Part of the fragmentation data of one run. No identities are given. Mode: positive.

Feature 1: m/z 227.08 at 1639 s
209.068 100
199.056 46
208.104 45
158.949 42
167.134 37
210.199 31
183.926 30
185.081 27
212.125 25
181.071 23
168.094 16
166.171 15
195.020 14
182.856 14
197.999 12
213.099 10
211.077 10
200.000 9

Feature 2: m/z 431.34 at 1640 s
413.266 100
414.234 17
387.067 16
388.212 9
385.085 8
386.229 8
371.232 7
395.055 6
403.123 5
372.189 5
404.285 5
370.106 5
389.178 4
373.267 4

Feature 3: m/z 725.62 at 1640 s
431.053 100
707.102 72
707.737 60
681.364 43
679.049 35
401.363 31
449.403 29
375.112 24
613.274 22
683.220 19
477.229 19
653.434 19
597.289 17
363.079 17
688.973 17
522.408 16
473.264 16
445.342 16

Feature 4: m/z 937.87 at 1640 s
919.697 100
808.983 79
893.659 70
537.193 70
323.126 64
900.948 62
826.909 57
409.073 53
842.115 52
495.263 51
891.342 45
628.500 44
519.246 39
820.699 37
569.592 32
497.091 31
590.015 31
468.081 31

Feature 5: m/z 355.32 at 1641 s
313.171 100
314.163 86
331.132 28
332.052 21
337.135 13
296.207 7
295.194 6
338.139 6

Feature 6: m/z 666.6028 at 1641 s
648.227 100
648.998 86
623.321 58
602.335 46
427.223 40
625.442 38
297.108 33
639.273 24
621.305 23
389.317 22
605.459 20
377.874 20
577.899 20
400.285 19
631.321 19
581.247 19
343.115 19
579.512 18

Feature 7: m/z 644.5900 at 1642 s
626.236 100
627.384 93
608.585 62
600.138 47
617.246 34
599.202 29
598.030 29
582.405 28
601.279 27
626.846 21
625.579 20
418.222 20
459.125 20
572.252 18
441.018 16
557.282 16
558.537 15
600.692 15

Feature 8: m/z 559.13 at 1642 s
541.245 100
540.254 59
515.186 55
542.112 44
514.226 40
513.007 32
532.098 28
523.051 19
472.179 18
498.229 17
527.197 16
530.946 16
516.248 15
496.287 13
497.192 13
530.349 12
470.312 12
517.047 12

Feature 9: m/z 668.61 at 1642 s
651.310 100
650.308 89
625.219 67
580.738 33
641.363 24
522.219 24
607.454 23
484.331 21
624.400 19
362.356 17
383.409 16
523.119 16
520.328 15
527.231 14
610.381 14
632.289 14
639.477 14
579.336 14

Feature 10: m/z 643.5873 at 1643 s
625.201 100
626.219 45
599.394 28
607.407 23
584.457 14
575.431 13
600.362 11
529.299 11
615.567 10
424.253 10
608.100 10
296.198 9
346.296 9
439.231 9
457.165 8
451.137 7
280.288 7
406.163 7

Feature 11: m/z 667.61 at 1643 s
649.301 100
650.285 58
481.096 30
530.769 26
621.142 25
623.352 25
605.278 24
607.346 22
622.313 22
357.137 18
437.182 17
632.411 16
598.237 16
609.201 16
333.231 16
453.370 16
551.991 15
401.284 14

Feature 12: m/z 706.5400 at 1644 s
688.434 100
357.412 31
671.211 25
689.333 23
662.267 23
644.354 20
580.428 19
335.219 17
645.319 15
503.263 15
453.364 13
460.454 12
340.835 12
501.299 11
246.068 11
582.321 11
594.522 11
532.112 11

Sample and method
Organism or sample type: Spheciospongia vesparium
Mass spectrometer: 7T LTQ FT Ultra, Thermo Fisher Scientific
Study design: Dissolved organic matter in reef seawater was profiled to test how sponge metabolism changes its composition. Seawater entering (inhalant) and exiting (exhalent) two Caribbean sponge species was compared with off reef seawater.
Sample: material: seawater dissolved organic matter extract; treatment: inhalant reef water; setting: near-shore hard bottom reef; method: reverse phase LC, positive ESI, FT-ICR
Dataset: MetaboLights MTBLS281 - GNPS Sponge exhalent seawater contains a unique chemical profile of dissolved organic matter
